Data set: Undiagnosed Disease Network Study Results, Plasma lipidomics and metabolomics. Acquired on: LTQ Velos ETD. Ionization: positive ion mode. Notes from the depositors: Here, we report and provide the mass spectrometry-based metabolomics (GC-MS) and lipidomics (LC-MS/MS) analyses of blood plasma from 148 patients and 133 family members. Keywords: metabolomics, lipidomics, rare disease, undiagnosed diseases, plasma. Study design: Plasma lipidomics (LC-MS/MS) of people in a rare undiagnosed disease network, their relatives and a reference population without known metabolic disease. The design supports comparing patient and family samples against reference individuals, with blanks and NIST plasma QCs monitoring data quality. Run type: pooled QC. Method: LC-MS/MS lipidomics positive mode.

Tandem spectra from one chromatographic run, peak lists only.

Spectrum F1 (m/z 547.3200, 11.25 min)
359.2332 4
360.9088 5
373.2741 5
389.3186 5
417.1656 21
433.1153 6
459.2338 13
485.3231 7
487.2602 22
488.2947 5
489.3251 16
501.3536 6
503.4718 8
511.4283 9
512.3411 10
528.4350 20
529.4102 100
530.2936 35

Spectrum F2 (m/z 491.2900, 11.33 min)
263.1245 7
361.2303 11
377.2230 11
389.4172 7
391.3452 10
403.3098 22
417.2691 10
429.4344 10
431.3021 31
433.4081 20
435.3046 7
445.3663 11
447.1713 16
455.2608 8
456.2973 10
472.5518 19
473.3607 100
474.3549 33

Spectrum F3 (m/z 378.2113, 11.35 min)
95.0959 8
97.0655 21
99.1255 23
101.0667 12
111.0582 12
113.0931 12
115.0636 28
123.1422 12
141.1242 14
157.0897 29
248.2177 19
278.3036 6
290.3177 6
318.2115 10
343.2278 10
360.2627 57
361.1676 36
378.2152 100

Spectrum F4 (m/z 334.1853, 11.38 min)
97.0706 27
99.0673 20
101.1364 30
109.0660 13
111.0940 11
113.0206 22
115.0811 27
123.0790 20
149.1262 18
157.0961 22
167.1167 19
169.0705 18
171.1389 34
215.1885 15
274.2603 11
299.2211 30
316.2314 87
317.2461 100

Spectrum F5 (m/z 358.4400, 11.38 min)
357.4385 25
358.1861 1
358.2272 1
358.2899 1
358.3294 1
358.3526 1
358.4442 100
358.8428 1

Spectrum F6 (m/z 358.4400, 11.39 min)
109.1502 5
155.1955 5
197.1293 6
259.2672 4
270.2031 6
271.3027 5
297.6893 11
298.3307 9
299.2550 5
301.1652 12
312.2965 8
313.3085 7
315.2574 7
322.3574 7
323.2560 16
330.2758 5
340.2384 37
341.2153 100

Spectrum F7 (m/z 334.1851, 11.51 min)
109.0366 16
111.1049 9
113.0615 19
115.1463 15
149.1056 10
155.1523 7
157.1765 12
167.1901 9
169.1274 27
171.1692 21
215.1637 17
246.1652 7
257.1471 7
274.2316 18
298.3258 7
299.1086 16
316.2948 48
317.2658 100

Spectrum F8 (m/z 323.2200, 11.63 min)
123.0413 39
179.1060 26
209.0783 100
263.1254 90
305.1721 49
305.2117 28

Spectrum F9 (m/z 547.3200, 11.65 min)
359.1463 4
399.0860 5
401.2746 4
403.3139 6
415.2667 5
417.2035 17
459.3809 10
473.2779 7
484.9038 4
487.2441 24
489.3064 17
501.5229 6
503.4641 9
511.4807 9
512.3143 9
529.2974 100
530.3223 30
538.4515 7

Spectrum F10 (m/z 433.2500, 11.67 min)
127.1353 6
211.1299 5
303.2632 5
305.1782 7
319.2740 7
320.9723 18
323.0142 6
333.2303 8
345.2392 14
373.1815 21
375.2597 13
387.3316 11
389.1649 10
397.2894 13
398.2275 13
414.7032 13
415.3570 100
416.2345 80

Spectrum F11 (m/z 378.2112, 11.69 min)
95.0965 25
99.1055 44
101.1384 29
113.1192 44
115.1546 39
123.1021 28
125.1386 12
142.1887 12
151.1428 11
157.1719 41
248.2207 35
320.2660 13
327.2715 10
334.3065 11
343.3317 28
359.2840 16
360.2954 100
361.2192 94

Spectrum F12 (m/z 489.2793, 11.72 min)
95.0852 3
99.0435 3
109.1014 5
121.1008 4
123.0412 4
123.0803 3
133.0857 3
151.1493 3
204.9805 50
222.9909 37
246.9908 3
265.0011 6
291.1261 13
317.1053 93
335.1155 100
353.1263 6
377.1274 5
471.4214 7

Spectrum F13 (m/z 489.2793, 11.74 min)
265.0319 5
317.0608 63
335.0536 11
359.3211 6
377.0879 100
377.6945 5
401.3413 9
429.2112 12
431.2970 5
433.2150 3
445.3780 5
453.2453 8
454.2877 7
470.6846 12
471.4360 54
472.3386 21
478.2328 4
480.7576 23

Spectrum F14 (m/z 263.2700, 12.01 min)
132.1051 100
146.1067 2
203.1567 2
205.2096 3
217.2061 3
245.1652 23

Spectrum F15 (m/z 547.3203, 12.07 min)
361.2414 6
417.3364 19
419.3380 5
433.3158 7
445.4437 5
447.2544 6
459.1810 12
473.3777 5
487.1225 18
489.2740 16
501.4022 9
503.2711 10
511.4750 11
512.4744 5
528.6212 23
529.4923 100
530.3658 40
538.7725 8

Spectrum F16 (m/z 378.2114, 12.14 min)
85.1084 17
97.0495 47
99.0104 85
101.0543 33
113.0144 38
115.0716 46
123.0882 23
141.0542 40
142.1857 18
157.0315 61
231.1041 16
248.1405 35
318.1889 21
320.1617 17
343.3041 22
359.4392 25
360.2484 100
361.2474 96

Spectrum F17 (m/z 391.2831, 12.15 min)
97.0752 5
99.0430 8
113.0742 43
115.1529 4
148.9880 100
150.1282 48
157.0624 5
167.0415 20
167.9990 10
261.1730 7
262.1540 17
279.1184 41
280.1426 82
329.2076 5
357.2255 16
374.2187 29
375.1913 29
391.2784 84

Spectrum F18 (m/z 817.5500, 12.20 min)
219.1830 7
575.6053 4
576.2806 59
632.2654 100
688.2991 25

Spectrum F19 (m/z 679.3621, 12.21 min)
377.1714 12
379.2590 11
385.2278 11
435.3016 11
461.2761 12
491.2553 13
495.2871 15
500.3798 13
549.3093 20
565.3962 12
591.3698 13
619.4998 37
621.3400 69
635.1769 12
643.4937 14
649.8999 11
661.3904 100
662.4100 82

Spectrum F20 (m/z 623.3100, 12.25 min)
147.1167 8
148.1201 4
189.1636 3
190.1668 2
223.0517 2
239.0466 3
244.9970 7
295.1087 4
296.1122 3
321.0286 3
377.0907 7
378.0945 7
433.1533 43
434.1568 64
435.1593 12
510.1883 2
566.2497 3
623.3157 100

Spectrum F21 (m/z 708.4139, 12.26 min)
389.3001 6
391.2695 5
550.7228 5
576.4715 8
599.5037 6
610.3052 5
621.4114 100
623.4810 14
647.3900 7
648.5533 9
650.6843 6
663.8079 10
665.7135 5
673.5267 10
690.0921 18
690.7653 13
691.6885 22
699.6280 5

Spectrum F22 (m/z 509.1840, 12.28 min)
223.0539 12
279.1422 8
397.1060 4
453.1364 100
453.7775 3

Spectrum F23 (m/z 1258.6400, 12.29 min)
637.2693 22
638.5312 100
685.2831 41
753.6520 22
758.5178 32
784.7126 50
866.6248 20
868.1926 22
885.0084 34
941.3172 23
948.3978 20
977.6327 40
1027.1284 29
1070.9659 23
1199.5800 35
1214.4514 30
1229.2495 21
1241.3215 85

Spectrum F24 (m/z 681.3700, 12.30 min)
425.4228 6
437.2601 7
493.3542 6
500.5837 10
501.5694 14
519.4363 5
523.2414 5
551.2164 18
593.4124 11
607.1149 6
620.5236 8
621.3461 42
622.3246 100
623.3567 5
639.3790 10
662.5897 5
663.4500 20
672.3882 10

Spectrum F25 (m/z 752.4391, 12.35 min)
309.3280 17
479.3906 17
508.3425 16
621.3965 37
622.4485 52
631.3683 28
636.4429 18
680.7144 16
691.5620 34
692.2952 38
693.0804 18
694.3017 44
708.3957 24
717.5057 37
733.4590 38
734.5279 100
735.5878 38
743.3425 18

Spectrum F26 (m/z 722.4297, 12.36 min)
534.1232 13
547.4688 8
549.4114 8
560.5827 7
591.3813 13
592.4211 25
621.5224 12
633.5618 7
648.5393 10
661.5785 9
662.4628 23
663.6761 11
664.5940 12
677.5825 7
687.3359 27
703.5679 11
704.5297 39
705.5150 100

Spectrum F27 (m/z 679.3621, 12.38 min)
319.1642 21
337.2586 29
363.2849 24
407.4749 18
411.2211 19
423.3817 29
465.3431 21
489.3602 20
491.5844 23
519.4279 32
549.3389 47
591.4815 32
594.1500 21
617.6537 31
619.4937 53
621.3133 45
661.3727 59
662.5815 100

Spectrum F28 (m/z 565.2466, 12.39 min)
215.1703 4
241.1754 4
271.1810 10
279.0809 5
335.1797 16
453.2084 6
509.1857 100
547.4435 3

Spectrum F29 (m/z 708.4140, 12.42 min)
401.2281 17
422.2723 18
534.3767 17
576.3633 17
577.3774 29
578.4592 44
621.4085 55
632.4396 28
647.5281 31
648.4667 48
649.4479 18
650.4943 41
655.3661 23
664.5436 19
673.4940 74
689.7297 32
690.6293 100
691.5490 87

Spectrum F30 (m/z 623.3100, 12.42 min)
147.1166 6
148.1200 4
189.1628 2
190.1668 2
223.0516 2
239.0467 2
244.9970 6
295.1084 3
296.1118 3
321.0285 3
377.0906 6
378.0945 5
433.1531 36
434.1565 51
435.1588 12
510.1857 2
566.2505 2
623.3154 100

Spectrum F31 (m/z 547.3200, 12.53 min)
405.3777 6
417.2427 25
447.3818 6
459.1219 14
471.4503 9
485.4315 7
487.3210 22
489.3019 16
500.3510 5
501.4191 5
503.3774 7
511.4104 8
512.3066 12
528.5771 24
529.4398 100
530.3382 48
536.4808 7
538.6573 7

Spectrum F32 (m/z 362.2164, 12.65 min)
95.1045 4
97.1338 14
99.0823 16
101.0587 10
111.0905 7
113.0908 11
115.0183 10
123.1165 5
157.0105 12
181.1216 5
232.2105 5
302.1582 9
305.1691 8
306.1720 11
327.1948 8
344.3999 28
345.1389 83
362.2209 100

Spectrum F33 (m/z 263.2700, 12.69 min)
132.1121 100
146.1830 3
203.0782 3
245.1722 21

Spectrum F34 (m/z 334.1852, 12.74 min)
97.0998 32
99.1211 20
101.1411 23
109.0959 22
111.1260 15
113.0470 20
115.0887 14
123.1113 18
149.1654 15
166.9007 15
169.1833 22
171.0978 41
204.1564 11
215.2164 16
257.2231 10
299.1605 17
316.2360 74
317.2337 100

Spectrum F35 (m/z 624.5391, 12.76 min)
133.0192 6
177.1430 5
221.0639 6
229.0750 2
239.0997 3
265.1774 2
273.1674 9
283.1794 3
327.1472 53
423.3419 2
467.3340 100
606.2785 4
607.4460 28

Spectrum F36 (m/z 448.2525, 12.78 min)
97.0582 11
99.1073 18
113.0538 13
115.0997 16
123.0281 12
141.0801 26
157.0221 16
169.0338 18
204.1425 12
289.2170 12
290.2199 20
318.2369 36
371.2174 17
412.3085 11
413.2873 27
429.4004 14
430.3328 46
431.2099 100

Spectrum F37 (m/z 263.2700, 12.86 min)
132.1496 100
146.1167 3
203.1722 2
217.2007 3
227.1288 2
245.1720 22

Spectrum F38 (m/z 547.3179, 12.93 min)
319.3253 5
357.2837 6
415.1523 6
417.2562 25
433.3758 5
459.4310 16
473.3816 6
486.7494 6
487.4294 20
489.3551 21
501.3574 8
503.4344 11
511.2943 11
512.3646 11
528.5704 33
529.4717 100
530.3943 58
538.6767 12

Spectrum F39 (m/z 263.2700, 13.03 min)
132.1513 100
203.0843 2
205.1274 3
217.2404 3
227.1740 2
235.1310 2
245.1966 23

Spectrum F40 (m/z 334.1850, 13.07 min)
97.0747 21
99.0976 10
101.1108 23
109.1239 9
113.1165 19
115.0880 11
123.1432 15
125.1618 8
149.0875 11
155.1799 13
157.0844 14
167.1189 18
169.0492 17
171.1513 24
183.1379 11
299.2789 20
316.2339 43
317.1914 100

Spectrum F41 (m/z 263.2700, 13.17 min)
132.1292 100
146.1777 2
217.2407 3
245.2290 22

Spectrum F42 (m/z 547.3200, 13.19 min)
269.2436 6
327.2298 7
371.2670 7
377.2437 6
417.3263 27
443.3303 6
459.3402 10
471.4189 7
473.2887 7
487.3599 24
489.2363 15
503.3524 10
511.4106 9
512.2916 16
528.6242 22
529.4644 100
530.3284 55
538.7664 7

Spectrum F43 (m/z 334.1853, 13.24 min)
99.1036 18
109.1451 25
113.1450 14
123.1278 19
137.1775 9
141.1514 16
149.0618 22
153.1483 7
157.1474 15
167.0597 11
169.1182 23
171.0857 24
215.1949 11
242.8169 6
271.1003 7
274.2495 13
276.2600 10
317.2760 100

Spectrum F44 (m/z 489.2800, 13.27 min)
266.9883 5
317.1405 21
357.2008 6
359.2939 8
377.1728 24
385.2919 5
401.2255 13
429.1954 16
431.3273 12
443.4403 7
445.3946 6
447.4239 5
453.2643 9
454.3400 17
470.5311 16
471.3683 100
472.4213 38
480.7796 58

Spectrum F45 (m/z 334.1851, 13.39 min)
99.0377 13
109.0455 13
111.0790 11
113.0717 22
115.1347 35
141.1421 21
149.1896 8
155.0596 8
157.1425 16
167.0837 18
169.2020 17
187.0776 9
215.1688 18
273.9107 11
299.2329 13
306.2979 7
316.2435 58
317.1885 100

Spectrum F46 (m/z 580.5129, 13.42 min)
133.0632 4
177.0943 5
184.0652 11
221.2042 2
273.1981 5
283.2028 50
423.3522 100
562.5269 61
563.5122 25

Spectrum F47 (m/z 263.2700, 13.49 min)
132.0764 100
203.1456 3
217.1334 2
221.1931 3
245.1504 21

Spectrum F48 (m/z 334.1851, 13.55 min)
97.0846 25
99.1110 15
101.1007 26
109.1484 16
111.1108 15
113.1149 21
115.1254 23
123.1140 19
149.1776 15
157.1034 19
167.1111 20
169.0827 20
171.1794 38
215.1205 27
274.2443 22
299.1895 15
316.2453 71
317.2603 100

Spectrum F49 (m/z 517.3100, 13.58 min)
123.1328 8
195.2190 8
197.0986 7
255.1796 15
329.1016 8
331.2835 9
345.3137 8
361.3430 7
385.0647 7
387.2975 25
429.1678 15
457.1740 30
459.2757 25
473.3033 10
481.4638 9
482.4029 13
499.3448 100
500.2717 39

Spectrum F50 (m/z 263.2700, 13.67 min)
132.1434 100
146.1551 2
217.1642 2
245.1737 22

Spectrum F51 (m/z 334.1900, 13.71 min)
97.1080 23
109.0669 18
111.1241 12
113.0886 17
115.1291 18
123.0062 10
141.1087 9
149.1086 18
157.1547 13
167.1800 12
169.1665 19
171.0417 35
215.2175 13
274.2745 12
276.2184 13
299.1652 21
316.1882 90
317.1674 100

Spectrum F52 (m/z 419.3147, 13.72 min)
127.1308 71
141.1762 7
149.0052 10
195.2081 4
261.1777 10
273.8101 4
275.1201 100
289.1664 11
293.2437 26
331.3745 4
359.2434 9
361.1229 7
363.2484 7
383.3422 5
384.2263 4
401.2838 45
402.2331 15
419.3173 92

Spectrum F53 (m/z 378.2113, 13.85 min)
97.1247 18
99.1086 29
101.0091 15
111.0986 12
113.1262 17
115.0723 28
123.1507 21
131.1580 7
141.1564 10
156.9777 29
231.0682 8
248.1087 14
318.2224 21
342.1348 8
343.2459 10
360.3231 53
361.2483 49
378.2143 100

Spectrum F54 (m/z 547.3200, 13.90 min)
123.0712 6
305.1670 7
357.2605 9
403.3307 7
417.3108 21
459.4207 15
471.4091 6
485.3298 7
487.2913 23
489.1926 21
501.3905 6
503.4179 10
511.4062 19
512.2703 7
528.5147 13
529.4720 100
530.4710 43
538.5781 10

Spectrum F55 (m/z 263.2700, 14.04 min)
132.1199 100
146.1351 3
205.1516 2
217.2701 3
245.2081 23

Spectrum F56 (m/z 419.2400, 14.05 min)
71.0787 6
113.0883 8
127.0975 62
141.1064 7
149.0060 17
261.1234 10
275.1143 100
279.1772 5
289.1450 9
293.1727 27
307.2889 5
359.2218 9
361.2388 6
363.1534 11
375.3071 6
383.2430 9
401.2769 63
402.2473 18

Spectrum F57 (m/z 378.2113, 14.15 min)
97.0985 37
99.1358 83
101.0664 46
111.1232 33
113.0953 38
115.0694 42
123.1343 20
141.1046 28
155.1249 20
157.1292 48
231.1827 22
248.3094 25
315.3185 12
318.2535 21
342.2238 15
343.2071 28
360.3062 100
361.2664 73

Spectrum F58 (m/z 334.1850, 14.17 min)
99.1311 28
101.1360 31
109.1033 15
111.1213 10
113.1094 12
123.1219 19
125.0565 10
157.1204 17
167.1426 14
169.1262 31
171.1588 35
215.2520 14
271.1479 11
274.1239 16
298.2403 17
299.1047 26
316.2385 67
317.1884 100

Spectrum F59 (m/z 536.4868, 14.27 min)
123.1430 2
133.0508 5
239.1138 41
273.2623 4
281.0644 2
379.2573 100
379.9040 3
417.8914 5
475.9768 6
477.0021 4
478.1264 2
494.9916 3
501.2823 3
503.1614 4
518.4304 14
519.3862 57

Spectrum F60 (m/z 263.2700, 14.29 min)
132.1490 100
146.1276 2
205.1516 3
217.1838 2
221.1451 2
245.1593 19

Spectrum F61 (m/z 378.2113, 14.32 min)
97.1330 25
99.0631 52
101.0587 18
111.1331 24
113.0405 46
114.0981 48
115.1306 31
123.1310 29
141.1226 28
142.0816 14
157.1077 42
248.1974 26
311.3248 11
318.1937 15
334.2969 11
343.0829 12
360.3200 100
361.2507 54

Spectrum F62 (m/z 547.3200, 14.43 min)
245.1564 5
262.2068 20
264.2904 8
285.2336 5
417.1978 20
435.2755 6
443.3720 6
459.2489 10
473.0924 6
487.4012 17
489.3383 12
503.3513 9
511.3897 17
512.4180 9
528.6291 40
529.4508 100
530.2983 48
538.7498 7

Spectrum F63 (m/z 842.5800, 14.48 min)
408.1363 31
497.7180 40
637.9222 25
655.0978 25
693.6937 29
711.6686 31
722.5961 63
725.7554 37
748.7096 35
782.4377 85
783.6599 66
784.9222 45
798.2518 46
803.9083 36
806.4941 49
807.5526 44
824.8087 71
825.6405 100

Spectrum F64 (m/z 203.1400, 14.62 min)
99.1359 4
100.0772 4
101.0302 10
104.9931 4
107.0926 5
111.0501 3
119.1385 4
121.1377 8
137.0327 3
142.1745 23
143.0435 100
145.1907 23
147.1402 13
161.1947 74
162.0237 26
169.0793 8
175.1903 47
185.2006 44

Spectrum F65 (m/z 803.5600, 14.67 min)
94.8881 3
97.0626 2
123.0417 5
164.9431 2
184.0729 100
185.0769 10
195.0987 3
211.0946 2
219.1739 41
220.1772 29
221.1800 6
296.0212 2
595.2613 3
692.1069 2

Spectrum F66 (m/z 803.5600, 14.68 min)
184.0942 6
203.2195 6
204.1188 5
219.1184 100
220.1458 74
221.1513 18
413.2709 5
561.4353 4
617.3109 4
673.3384 8
674.2028 3
727.4935 3
729.6397 7
730.4999 11
743.4061 7
784.6943 10
785.7521 32
786.5518 69

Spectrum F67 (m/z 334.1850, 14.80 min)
99.1284 18
109.1381 12
111.1395 14
113.0698 14
115.0983 37
123.1212 17
149.1213 21
157.1615 34
167.0900 10
169.1235 30
171.1502 31
204.1661 14
215.0698 20
274.2690 19
292.2493 18
299.2182 29
316.3615 83
317.2009 100

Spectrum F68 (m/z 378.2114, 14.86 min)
97.1064 47
99.1346 82
101.0805 26
111.0491 23
113.0492 59
115.1449 48
123.0351 36
131.1121 14
137.1090 18
141.0730 32
155.1272 21
156.9684 52
248.0864 45
318.1321 40
343.1335 27
359.6659 27
360.2757 97
361.1042 100

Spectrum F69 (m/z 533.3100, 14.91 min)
313.3322 9
327.2345 9
343.2440 12
347.3972 12
387.3316 9
403.3448 29
445.4641 16
457.4047 14
473.3997 27
475.3640 35
489.3826 13
497.5295 18
498.2553 14
514.8070 31
515.5679 100
516.3856 37
521.7381 11
524.9454 84

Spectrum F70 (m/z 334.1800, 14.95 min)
97.1038 24
99.1330 20
101.1173 38
109.0879 12
111.1375 15
115.0315 17
149.1253 17
155.1686 10
157.1353 14
169.0897 23
171.1593 33
215.1909 24
257.2856 10
276.1606 10
290.2047 10
299.2149 16
316.2629 65
317.2029 100

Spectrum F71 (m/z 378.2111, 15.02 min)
97.0639 43
99.0829 49
101.1138 23
111.0942 21
113.1095 41
115.0185 55
123.1032 36
137.1708 16
141.0552 22
156.9919 22
159.1595 16
231.1566 19
248.1685 32
318.1411 35
342.2674 16
343.2709 15
360.2573 100
361.2485 80

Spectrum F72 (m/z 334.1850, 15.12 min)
99.0902 19
101.0058 28
109.0234 18
113.1133 38
115.0149 25
123.0756 19
125.0914 10
143.1844 10
148.9911 24
157.0304 12
169.1620 20
171.1219 23
215.1612 19
274.0327 17
276.2579 10
299.0628 13
316.1428 67
317.1718 100

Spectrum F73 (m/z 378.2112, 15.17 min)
97.0173 40
99.0025 76
101.0488 19
113.0082 42
115.0817 46
123.1249 34
137.1707 16
155.1342 12
157.1861 51
171.1929 22
231.0526 16
248.2092 43
266.2235 10
318.2226 36
343.2756 19
359.4264 14
360.3027 94
361.1893 100

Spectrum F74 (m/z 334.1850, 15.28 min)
97.1221 44
99.1388 21
101.0514 24
113.0984 19
115.1056 27
123.1544 18
127.0875 19
149.0155 26
157.1621 24
166.8015 21
169.1757 40
171.0770 31
204.1711 20
274.2511 20
299.1559 31
306.0981 21
316.1618 100
317.1400 99
